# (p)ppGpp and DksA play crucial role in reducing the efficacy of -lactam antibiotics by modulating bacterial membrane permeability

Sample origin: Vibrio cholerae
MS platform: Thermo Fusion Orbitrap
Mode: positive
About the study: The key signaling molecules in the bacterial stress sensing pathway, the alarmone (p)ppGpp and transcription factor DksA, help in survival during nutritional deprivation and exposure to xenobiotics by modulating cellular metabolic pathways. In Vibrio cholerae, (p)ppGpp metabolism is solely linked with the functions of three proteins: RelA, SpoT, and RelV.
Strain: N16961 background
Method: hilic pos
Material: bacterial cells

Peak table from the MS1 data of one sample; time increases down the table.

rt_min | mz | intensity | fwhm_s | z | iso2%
7.39 | 882.955 | 4.1e4 | 7 | - | -
7.39 | 104.979 | 3.6e4 | 12 | - | -
7.39 | 186.846 | 3.3e4 | 7 | - | -
7.39 | 775.925 | 3.1e4 | 7 | - | -
7.39 | 104.930 | 3.0e4 | 7 | - | -
7.39 | 638.926 | 3.0e4 | 11 | - | -
7.39 | 608.936 | 2.9e4 | 11 | - | -
7.39 | 466.911 | 2.7e4 | 11 | - | -
7.39 | 526.933 | 2.6e4 | 9 | - | -
7.39 | 594.936 | 2.5e4 | 11 | - | -
7.42 | 570.917 | 4.6e4 | 11 | - | -
7.42 | 660.907 | 4.6e4 | 11 | - | -
7.42 | 742.910 | 4.3e4 | 11 | - | -
7.42 | 260.928 | 4.0e4 | 14 | - | -
7.42 | 512.932 | 3.9e4 | 12 | - | -
7.42 | 294.939 | 3.6e4 | 12 | - | -
7.42 | 310.932 | 3.5e4 | 14 | - | -
7.42 | 488.914 | 3.4e4 | 12 | - | -
7.42 | 824.913 | 3.4e4 | 11 | - | -
7.42 | 626.910 | 3.0e4 | 11 | - | -
7.42 | 294.918 | 2.8e4 | 14 | - | -
7.45 | 146.926 | 6.9e4 | 21 | - | -
7.45 | 226.931 | 4.3e4 | 7 | - | -
7.45 | 324.908 | 3.1e4 | 5 | - | -
7.45 | 296.918 | 2.7e4 | 7 | - | -
7.45 | 273.167 | 2.6e4 | 19 | - | -
7.48 | 308.850 | 6.0e4 | 7 | - | -
7.48 | 284.889 | 3.2e4 | 9 | - | -
7.48 | 282.897 | 2.5e4 | 9 | - | -
7.48 | 414.815 | 2.4e4 | 5 | - | -
7.48 | 310.848 | 2.0e4 | 7 | - | -
7.48 | 244.871 | 1.7e4 | 7 | - | -
7.48 | 324.882 | 1.4e4 | 7 | - | -
7.51 | 266.866 | 5.9e4 | 12 | - | -
7.51 | 242.879 | 5.3e4 | 7 | - | -
7.51 | 324.824 | 3.9e4 | 11 | - | -
7.51 | 306.858 | 2.5e4 | 7 | - | -
7.51 | 300.837 | 2.4e4 | 7 | - | -
7.51 | 218.917 | 2.3e4 | 9 | - | -
7.51 | 350.848 | 2.1e4 | 7 | - | -
7.51 | 260.845 | 2.0e4 | 9 | - | -
7.51 | 348.869 | 1.6e4 | 7 | - | -
7.51 | 302.834 | 1.3e4 | 7 | - | -
7.51 | 364.817 | 1.2e4 | 7 | - | -
7.51 | 408.807 | 1.2e4 | 9 | - | -
7.51 | 262.842 | 1.1e4 | 9 | - | -
7.51 | 470.807 | 1.1e4 | 7 | - | -
7.51 | 80.954 | 9.8e3 | 7 | - | -
7.51 | 406.827 | 8.8e3 | 11 | - | -
7.51 | 453.167 | 6.3e3 | 28 | - | -
7.54 | 200.894 | 4.7e4 | 16 | - | -
7.54 | 258.853 | 3.3e4 | 12 | - | -
7.54 | 138.938 | 2.6e4 | 30 | - | -
7.54 | 300.863 | 2.1e4 | 12 | - | -
7.54 | 316.811 | 2.0e4 | 14 | - | -
7.54 | 326.822 | 1.6e4 | 9 | - | -
7.54 | 318.808 | 1.6e4 | 11 | - | -
7.54 | 382.783 | 1.5e4 | 7 | - | -
7.54 | 260.850 | 1.3e4 | 12 | - | -
7.54 | 384.780 | 1.0e4 | 7 | - | -
7.54 | 194.873 | 1.0e4 | 16 | - | -
7.54 | 366.822 | 9.9e3 | 12 | - | -
7.54 | 364.843 | 9.5e3 | 11 | - | -
7.54 | 376.260 | 9.0e3 | 34 | - | -
7.54 | 424.781 | 8.7e3 | 9 | - | -
7.54 | 268.864 | 8.1e3 | 11 | - | -
7.54 | 380.791 | 8.1e3 | 9 | - | -
7.54 | 548.781 | 7.1e3 | 7 | - | -
7.54 | 227.223 | 6.7e3 | 122 | - | -
7.54 | 586.738 | 5.9e3 | 12 | - | -
7.57 | 215.223 | 4.2e4 | 223 | 1 | -
7.57 | 180.904 | 3.2e4 | 28 | - | -
7.57 | 276.819 | 2.1e4 | 16 | - | -
7.57 | 158.922 | 2.0e4 | 74 | - | -
7.57 | 218.860 | 2.0e4 | 27 | - | -
7.57 | 332.785 | 1.9e4 | 21 | - | -
7.57 | 138.066 | 1.4e4 | 82 | - | -
7.57 | 342.796 | 1.3e4 | 12 | - | -
7.57 | 334.777 | 1.2e4 | 14 | - | -
7.57 | 336.774 | 1.1e4 | 18 | - | -
7.57 | 398.757 | 1.0e4 | 11 | - | -
7.57 | 302.842 | 9.9e3 | 16 | - | -
7.57 | 278.956 | 8.7e3 | 50 | - | -
7.57 | 400.754 | 7.4e3 | 11 | - | -
7.57 | 284.838 | 7.4e3 | 28 | - | -
7.57 | 270.803 | 7.1e3 | 21 | - | -
7.57 | 196.870 | 6.1e3 | 7 | - | -
7.57 | 376.793 | 5.8e3 | 16 | - | -
7.57 | 544.740 | 5.6e3 | 7 | - | -
7.57 | 460.757 | 5.3e3 | 7 | - | -
7.60 | 74.097 | 5.7e4 | 51 | - | -
7.60 | 162.900 | 4.3e4 | 41 | - | -
7.60 | 96.922 | 3.5e4 | 82 | - | -
7.60 | 282.840 | 3.2e4 | 25 | - | -
7.60 | 340.798 | 2.2e4 | 21 | - | -
7.60 | 111.055 | 1.5e4 | 129 | - | -
7.60 | 98.919 | 1.5e4 | 57 | - | -
7.60 | 334.782 | 1.3e4 | 20 | - | -
7.60 | 204.226 | 1.1e4 | 64 | - | -
7.60 | 318.816 | 9.0e3 | 37 | - | -
7.60 | 268.805 | 7.4e3 | 28 | - | -
7.60 | 560.713 | 6.5e3 | 14 | - | -
7.60 | 312.795 | 6.4e3 | 28 | - | -
7.60 | 390.744 | 5.7e3 | 14 | - | -
7.60 | 344.840 | 5.3e3 | 20 | - | -
7.63 | 83.061 | 1.4e4 | 149 | - | -
7.63 | 234.891 | 1.3e4 | 30 | - | -
7.63 | 276.824 | 1.2e4 | 34 | - | -
7.63 | 358.770 | 8.9e3 | 34 | - | -
7.63 | 148.060 | 8.9e3 | 69 | - | -
7.63 | 238.863 | 8.8e3 | 27 | - | -
7.63 | 108.056 | 7.5e3 | 57 | - | -
7.63 | 554.706 | 6.7e3 | 67 | - | -
7.63 | 374.796 | 6.5e3 | 18 | - | -
7.63 | 452.705 | 5.5e3 | 23 | - | -
7.63 | 318.835 | 5.4e3 | 20 | - | -
7.63 | 314.792 | 5.3e3 | 7 | - | -
7.66 | 393.286 | 5.2e4 | 214 | - | -
7.66 | 278.816 | 1.3e4 | 20 | - | -
7.66 | 169.037 | 9.8e3 | 126 | - | -
7.66 | 298.871 | 9.3e3 | 20 | - | -
7.66 | 247.165 | 6.5e3 | 39 | - | -
7.66 | 354.746 | 6.3e3 | 25 | - | -
7.66 | 580.729 | 6.0e3 | 28 | - | -
7.66 | 564.756 | 5.7e3 | 21 | - | -
7.66 | 476.731 | 5.3e3 | 25 | - | -
7.69 | 274.827 | 2.9e4 | 34 | - | -
7.69 | 74.060 | 2.4e4 | 268 | - | -
7.69 | 156.077 | 2.1e4 | 87 | - | -
7.69 | 356.772 | 1.7e4 | 41 | - | -
7.69 | 152.888 | 1.2e4 | 66 | - | -
7.69 | 316.837 | 1.2e4 | 35 | - | -
7.69 | 261.037 | 8.6e3 | 50 | - | -
7.69 | 222.112 | 8.4e3 | 161 | - | -
7.69 | 484.254 | 8.0e3 | 50 | - | -
7.69 | 478.729 | 6.8e3 | 21 | - | -
7.69 | 418.773 | 6.8e3 | 41 | - | -
7.69 | 494.702 | 5.8e3 | 43 | - | -
7.72 | 127.123 | 2.5e4 | 48 | - | -
7.72 | 415.212 | 2.5e4 | 191 | 1 | -
7.72 | 292.793 | 2.4e4 | 41 | - | -
7.72 | 328.769 | 1.1e4 | 41 | - | -
7.72 | 360.978 | 1.0e4 | 57 | - | -
7.72 | 195.123 | 9.2e3 | 37 | - | -
7.72 | 392.749 | 8.5e3 | 32 | - | -
7.72 | 370.720 | 8.3e3 | 51 | - | -
7.72 | 390.769 | 7.7e3 | 50 | - | -
7.72 | 430.705 | 6.8e3 | 53 | - | -
7.72 | 212.844 | 6.5e3 | 32 | - | -
7.72 | 556.703 | 6.4e3 | 46 | - | -
7.72 | 406.718 | 6.2e3 | 21 | - | -
7.72 | 218.866 | 6.2e3 | 119 | - | -
7.72 | 492.705 | 6.2e3 | 41 | - | -
7.72 | 372.804 | 5.9e3 | 25 | - | -
7.72 | 256.834 | 5.8e3 | 14 | - | -
7.72 | 602.712 | 5.3e3 | 11 | - | -
7.75 | 216.868 | 2.4e4 | 105 | - | -
7.75 | 234.834 | 2.3e4 | 133 | - | -
7.75 | 294.790 | 1.9e4 | 39 | - | -
7.75 | 348.759 | 1.5e4 | 55 | - | -
7.75 | 250.865 | 1.2e4 | 469 | - | -
7.75 | 236.831 | 8.7e3 | 137 | - | -
7.75 | 526.637 | 6.1e3 | 20 | - | -
7.75 | 388.342 | 6.0e3 | 60 | - | -
7.75 | 416.728 | 5.8e3 | 27 | - | -
7.75 | 320.975 | 5.6e3 | 39 | - | -
7.78 | 352.748 | 1.4e4 | 27 | - | -
7.78 | 366.725 | 1.2e4 | 62 | - | -
7.78 | 254.836 | 1.1e4 | 37 | - | -
7.78 | 210.847 | 1.1e4 | 39 | - | -
7.78 | 292.798 | 1.1e4 | 337 | - | -
7.78 | 350.751 | 1.1e4 | 37 | - | -
7.78 | 374.744 | 7.8e3 | 263 | - | -
7.78 | 392.767 | 7.4e3 | 43 | - | -
7.78 | 432.702 | 5.9e3 | 23 | - | -
7.81 | 141.139 | 1.6e4 | 16 | - | -
7.81 | 284.779 | 1.2e4 | 57 | - | -
7.81 | 350.757 | 1.0e4 | 51 | - | -
7.81 | 438.897 | 7.6e3 | 76 | - | -
7.81 | 230.810 | 7.0e3 | 74 | - | -
7.81 | 382.796 | 6.4e3 | 28 | - | -
7.81 | 360.814 | 6.1e3 | 32 | - | -
7.81 | 592.662 | 5.4e3 | 11 | - | -
7.83 | 298.814 | 1.9e4 | 57 | - | -
7.83 | 433.242 | 1.3e4 | 50 | - | -
7.83 | 274.274 | 1.1e4 | 149 | - | -
7.83 | 116.053 | 7.8e3 | 174 | - | -
7.83 | 394.746 | 7.4e3 | 50 | - | -
7.83 | 148.657 | 5.8e3 | 53 | - | -
7.86 | 286.777 | 1.4e4 | 59 | - | -
7.86 | 344.743 | 1.2e4 | 82 | - | -
7.86 | 278.064 | 6.6e3 | 39 | - | -
7.86 | 426.681 | 5.6e3 | 18 | - | -
7.89 | 196.878 | 4.0e4 | 103 | - | -
7.89 | 360.709 | 8.7e3 | 89 | - | -
7.89 | 198.876 | 7.5e3 | 73 | - | -
7.89 | 406.744 | 7.4e3 | 227 | - | -
7.89 | 530.679 | 6.6e3 | 80 | - | -
7.89 | 298.993 | 5.8e3 | 105 | - | -
7.89 | 70.065 | 5.7e3 | 27 | - | -
